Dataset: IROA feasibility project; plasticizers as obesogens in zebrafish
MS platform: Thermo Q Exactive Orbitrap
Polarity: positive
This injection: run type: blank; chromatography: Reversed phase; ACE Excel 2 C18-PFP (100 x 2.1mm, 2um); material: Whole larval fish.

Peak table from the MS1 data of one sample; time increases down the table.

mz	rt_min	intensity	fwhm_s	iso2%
118.065	11.46	2.3e5	4	-
144.081	11.46	1.4e5	3	-
349.111	11.46	9.8e4	4	-
674.506	11.46	4.2e4	4	-
132.080	11.46	3.2e5	2	-
142.539	11.46	2.6e5	3	-
653.256	11.46	2.4e5	2	13
343.106	11.46	2.1e5	2	-
203.081	11.46	1.2e5	2	-
339.176	11.46	1.1e5	2	-
170.059	11.46	9.6e4	2	-
224.070	11.46	8.5e4	2	-
476.194	11.46	7.9e4	1	-
74.024	11.46	7.6e4	2	-
84.057	11.46	7.4e4	4	-
183.566	11.46	6.8e4	2	-
675.237	11.46	6.8e4	2	-
227.061	11.46	6.3e4	2	-
115.054	11.46	5.4e4	2	-
608.224	11.46	4.8e4	2	-
296.091	11.46	4.0e4	1	-
328.060	11.47	2.8e5	2	-
246.065	11.47	2.5e5	2	-
187.087	11.47	2.5e5	2	-
117.057	11.47	1.7e5	2	-
147.068	11.47	1.5e5	2	-
271.068	11.47	1.4e5	2	-
171.038	11.47	8.7e4	2	-
647.241	11.47	7.7e4	2	-
143.072	11.47	7.2e4	2	-
108.536	11.47	7.2e4	4	-
261.087	11.47	6.4e4	2	-
185.627	11.47	5.9e4	153	-
261.159	11.47	5.9e4	2	-
163.544	11.47	5.4e4	2	-
156.545	11.47	5.2e4	2	-
369.087	11.47	4.3e4	2	-
311.182	11.47	4.2e4	2	-
162.031	11.47	3.7e4	2	-
268.060	11.47	2.5e5	2	-
89.507	11.47	1.1e5	1	-
304.141	11.47	9.0e4	2	-
97.076	11.47	7.5e4	330	-
609.293	11.47	7.4e4	2	-
509.237	11.47	4.2e4	2	-
143.041	11.47	4.0e4	2	-
284.070	11.47	3.8e4	2	-
336.192	11.47	2.4e5	2	-
150.525	11.47	9.6e4	3	-
389.102	11.47	4.5e4	2	-
144.020	11.47	4.2e4	2	-
172.038	11.47	3.9e4	2	-
160.549	11.47	3.6e4	1	-
178.099	11.48	3.9e4	2	-
88.023	11.48	2.2e5	16	-
424.327	11.48	1.6e5	5	-
384.123	11.48	1.2e5	2	-
154.539	11.48	6.1e4	2	-
407.299	11.48	5.4e4	5	-
102.008	11.48	4.7e4	2	-
213.109	11.48	3.7e4	127	-
89.507	11.49	1.1e5	1	-
369.187	11.49	4.3e4	3	-
425.328	11.49	4.3e4	4	-
429.282	11.50	5.4e4	5	-
90.504	11.51	4.9e4	31	-
109.042	11.52	3.7e4	41	-
227.164	11.53	5.6e4	3	-
245.174	11.53	1.5e5	2	-
82.022	11.53	1.2e5	8	-
91.524	11.53	6.0e4	45	-
251.127	11.53	5.4e4	3	-
90.548	11.53	5.0e4	32	-
255.156	11.53	4.3e4	3	-
143.997	11.54	2.3e5	69	-
89.507	11.54	1.1e5	3	-
195.137	11.54	7.2e4	3	-
83.517	11.54	5.2e4	4	-
213.148	11.54	4.3e4	3	-
183.091	11.54	3.9e4	3	-
193.973	11.55	4.2e4	70	-
151.075	11.55	1.7e5	4	-
172.169	11.55	6.9e4	2	-
230.247	11.55	4.5e4	3	-
152.947	11.55	3.9e4	66	-
148.977	11.56	4.3e4	46	-
90.550	11.56	4.2e4	6	-
106.029	11.57	3.7e4	30	-
89.507	11.57	1.1e5	3	-
343.295	11.58	9.8e4	3	-
169.159	11.58	8.1e4	10	-
94.546	11.58	7.2e4	64	-
102.063	11.59	5.4e4	5	-
82.022	11.59	1.3e5	4	-
376.200	11.59	2.8e5	3	-
229.143	11.59	8.9e4	3	-
102.006	11.59	7.9e4	10	-
392.226	11.59	4.1e4	3	-
397.183	11.59	3.6e4	3	-
123.049	11.60	1.1e5	71	-
